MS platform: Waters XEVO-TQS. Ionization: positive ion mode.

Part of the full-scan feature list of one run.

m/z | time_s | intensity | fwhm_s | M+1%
174.490 | 689 | 1.9e6 | 66 | -
167.641 | 689 | 1.9e6 | 165 | -
192.283 | 689 | 1.9e6 | 73 | -
188.955 | 689 | 1.8e6 | 25 | -
262.817 | 689 | 1.7e6 | 44 | -
150.232 | 689 | 1.7e6 | 57 | -
157.209 | 689 | 1.6e6 | 127 | -
158.937 | 689 | 1.6e6 | 70 | -
181.851 | 689 | 1.5e6 | 114 | -
160.729 | 689 | 1.4e6 | 16 | -
98.836 | 689 | 1.4e6 | 35 | -
296.036 | 689 | 1.3e6 | 16 | -
171.866 | 689 | 1.2e6 | 35 | -
156.889 | 692 | 2.8e6 | 89 | -
336.551 | 692 | 2.4e6 | 177 | -
262.945 | 692 | 2.1e6 | 32 | -
235.615 | 692 | 2.0e6 | 13 | -
121.238 | 692 | 1.9e6 | 146 | -
261.153 | 692 | 1.8e6 | 82 | -
177.114 | 692 | 1.6e6 | 28 | -
149.528 | 692 | 1.3e6 | 16 | -
192.795 | 692 | 1.2e6 | 22 | -
170.458 | 692 | 1.2e6 | 25 | -
121.878 | 695 | 5.2e6 | 221 | -
146.968 | 695 | 2.9e6 | 199 | -
146.840 | 695 | 2.5e6 | 146 | -
150.168 | 695 | 2.4e6 | 152 | -
293.924 | 695 | 1.7e6 | 19 | -
293.411 | 695 | 1.4e6 | 41 | -
198.876 | 695 | 1.4e6 | 28 | -
228.894 | 695 | 1.3e6 | 28 | -
159.257 | 695 | 1.3e6 | 32 | -
348.008 | 698 | 2.5e6 | 38 | -
151.128 | 698 | 2.3e6 | 28 | -
150.616 | 698 | 1.8e6 | 146 | -
135.703 | 698 | 1.5e6 | 32 | -
169.818 | 701 | 2.8e6 | 247 | -
151.000 | 701 | 1.9e6 | 92 | -
161.241 | 701 | 1.9e6 | 92 | -
231.263 | 701 | 1.7e6 | 70 | -
312.229 | 701 | 1.7e6 | 146 | -
227.678 | 701 | 1.5e6 | 54 | -
182.171 | 701 | 1.3e6 | 41 | -
345.512 | 701 | 1.0e6 | 25 | -
311.909 | 705 | 2.7e6 | 63 | -
175.194 | 705 | 2.4e6 | 47 | -
181.979 | 705 | 1.6e6 | 28 | -
276.834 | 705 | 1.5e6 | 104 | -
98.900 | 705 | 1.5e6 | 16 | -
97.876 | 705 | 1.4e6 | 41 | -
313.893 | 708 | 3.4e6 | 63 | -
408.045 | 708 | 3.1e6 | 231 | -
170.714 | 708 | 2.6e6 | 41 | -
318.822 | 708 | 1.8e6 | 63 | -
198.044 | 708 | 1.7e6 | 32 | -
158.745 | 708 | 1.6e6 | 22 | -
98.132 | 708 | 1.4e6 | 51 | -
407.725 | 711 | 3.2e6 | 111 | -
156.825 | 711 | 3.1e6 | 158 | -
78.546 | 711 | 2.5e6 | 66 | -
293.859 | 711 | 2.5e6 | 174 | -
234.783 | 711 | 2.2e6 | 25 | -
146.520 | 711 | 1.9e6 | 168 | -
176.666 | 711 | 1.8e6 | 47 | -
189.019 | 711 | 1.8e6 | 41 | -
313.381 | 711 | 1.4e6 | 95 | -
224.990 | 711 | 1.2e6 | 44 | -
434.799 | 711 | 1.1e6 | 19 | -
345.768 | 714 | 2.6e6 | 76 | -
149.784 | 714 | 2.3e6 | 225 | -
192.987 | 714 | 2.2e6 | 51 | -
312.293 | 714 | 1.7e6 | 44 | -
347.560 | 714 | 1.3e6 | 28 | -
223.966 | 714 | 1.1e6 | 28 | -
234.719 | 717 | 2.0e6 | 19 | -
158.809 | 717 | 1.9e6 | 60 | -
182.043 | 717 | 1.7e6 | 51 | -
157.017 | 720 | 3.0e6 | 146 | -
146.584 | 720 | 2.7e6 | 206 | -
277.090 | 720 | 1.9e6 | 35 | -
181.787 | 720 | 1.6e6 | 73 | -
294.052 | 720 | 1.5e6 | 54 | -
226.142 | 720 | 1.3e6 | 28 | -
167.321 | 724 | 5.7e6 | 177 | -
78.930 | 724 | 4.2e6 | 13 | -
407.917 | 724 | 3.0e6 | 275 | -
78.994 | 724 | 2.9e6 | 244 | -
166.425 | 724 | 2.6e6 | 209 | -
165.081 | 724 | 2.5e6 | 47 | -
200.732 | 724 | 2.2e6 | 158 | -
98.004 | 724 | 1.8e6 | 44 | -
176.730 | 724 | 1.6e6 | 32 | -
197.916 | 724 | 1.6e6 | 92 | -
434.863 | 724 | 1.5e6 | 28 | -
347.816 | 724 | 1.5e6 | 35 | -
363.817 | 724 | 1.4e6 | 41 | -
158.681 | 724 | 1.4e6 | 66 | -
312.613 | 724 | 1.1e6 | 28 | -
168.409 | 727 | 5.6e6 | 38 | -
191.899 | 727 | 4.0e6 | 155 | -
169.754 | 727 | 2.9e6 | 136 | -
167.769 | 727 | 2.8e6 | 294 | -
260.705 | 727 | 2.6e6 | 212 | -
171.098 | 727 | 2.6e6 | 285 | -
170.970 | 727 | 2.4e6 | 152 | -
150.872 | 727 | 2.2e6 | 237 | -
276.706 | 727 | 2.1e6 | 89 | -
188.955 | 727 | 1.9e6 | 70 | -
347.752 | 727 | 1.8e6 | 66 | -
293.539 | 727 | 1.5e6 | 32 | -
190.555 | 730 | 5.7e6 | 310 | -
260.641 | 730 | 3.0e6 | 117 | -
169.882 | 730 | 2.8e6 | 206 | -
313.509 | 730 | 2.5e6 | 351 | -
234.975 | 730 | 1.6e6 | 54 | -
314.853 | 730 | 1.5e6 | 28 | -
224.862 | 730 | 1.3e6 | 25 | -
192.219 | 733 | 2.6e6 | 127 | -
174.554 | 733 | 2.5e6 | 237 | -
168.089 | 733 | 2.5e6 | 104 | -
161.049 | 733 | 1.7e6 | 38 | -
235.743 | 733 | 1.7e6 | 51 | -
227.742 | 733 | 1.6e6 | 41 | -
235.039 | 733 | 1.3e6 | 44 | -
337.127 | 736 | 2.9e6 | 212 | -
149.976 | 736 | 2.5e6 | 212 | -
311.589 | 736 | 2.4e6 | 35 | -
151.192 | 736 | 1.8e6 | 63 | -
176.858 | 736 | 1.8e6 | 38 | -
274.914 | 736 | 1.5e6 | 44 | -
158.617 | 736 | 1.4e6 | 32 | -
188.827 | 736 | 1.3e6 | 28 | -
169.242 | 739 | 8.3e6 | 272 | -
151.128 | 739 | 2.1e6 | 85 | -
260.449 | 739 | 1.8e6 | 82 | -
479.026 | 739 | 1.7e6 | 79 | -
434.735 | 739 | 1.7e6 | 66 | -
363.881 | 739 | 1.6e6 | 114 | -
192.987 | 739 | 1.4e6 | 32 | -
293.475 | 739 | 1.3e6 | 38 | -
170.138 | 743 | 2.6e6 | 168 | -
98.836 | 743 | 2.0e6 | 25 | -
234.655 | 743 | 1.4e6 | 32 | -
169.306 | 746 | 4.5e6 | 168 | -
167.897 | 746 | 2.5e6 | 98 | -
200.860 | 746 | 2.2e6 | 278 | -
347.944 | 746 | 2.1e6 | 123 | -
312.357 | 746 | 1.7e6 | 76 | -
294.948 | 746 | 1.5e6 | 38 | -
337.319 | 749 | 2.6e6 | 70 | -
200.924 | 749 | 2.5e6 | 184 | -
98.900 | 749 | 1.9e6 | 127 | -
189.019 | 749 | 1.8e6 | 60 | -
432.047 | 749 | 1.7e6 | 54 | -
171.226 | 749 | 1.7e6 | 51 | -
294.116 | 749 | 1.6e6 | 104 | -
346.152 | 749 | 1.5e6 | 165 | -
172.954 | 749 | 1.4e6 | 32 | -
262.817 | 749 | 1.3e6 | 25 | -
434.671 | 749 | 1.1e6 | 28 | -
192.155 | 752 | 3.4e6 | 108 | -
192.091 | 752 | 3.4e6 | 215 | -
175.130 | 752 | 2.7e6 | 149 | -
225.886 | 752 | 2.0e6 | 70 | -
79.186 | 752 | 1.9e6 | 250 | -
120.534 | 752 | 1.8e6 | 101 | -
181.979 | 752 | 1.7e6 | 28 | -
434.799 | 752 | 1.6e6 | 38 | -
364.137 | 752 | 1.5e6 | 32 | -
435.119 | 752 | 1.5e6 | 32 | -
224.926 | 752 | 1.2e6 | 28 | -
118.934 | 752 | 1.1e6 | 25 | -
166.489 | 755 | 7.2e6 | 288 | -
97.300 | 755 | 5.4e6 | 193 | -
121.814 | 755 | 4.6e6 | 57 | -
168.153 | 755 | 2.7e6 | 22 | -
147.224 | 755 | 2.6e6 | 225 | -
170.906 | 755 | 2.4e6 | 155 | -
168.025 | 755 | 2.3e6 | 190 | -
345.640 | 755 | 2.1e6 | 104 | -
200.540 | 755 | 1.6e6 | 57 | -
318.885 | 755 | 1.3e6 | 66 | -
258.017 | 755 | 1.2e6 | 25 | -
149.272 | 758 | 8.3e6 | 288 | -
174.682 | 758 | 4.7e6 | 32 | -
170.010 | 758 | 3.3e6 | 146 | -
121.686 | 758 | 3.1e6 | 98 | -
146.648 | 758 | 2.6e6 | 272 | -
78.674 | 758 | 2.5e6 | 70 | -
345.832 | 758 | 2.2e6 | 98 | -
318.758 | 758 | 2.0e6 | 38 | -
294.884 | 758 | 1.7e6 | 114 | -
314.661 | 758 | 1.5e6 | 16 | -
227.934 | 758 | 1.5e6 | 136 | -
224.798 | 758 | 1.4e6 | 79 | -
235.679 | 758 | 1.4e6 | 63 | -
97.876 | 758 | 1.4e6 | 25 | -
227.870 | 758 | 1.2e6 | 22 | -
150.936 | 762 | 2.0e6 | 206 | -
227.806 | 762 | 1.9e6 | 28 | -
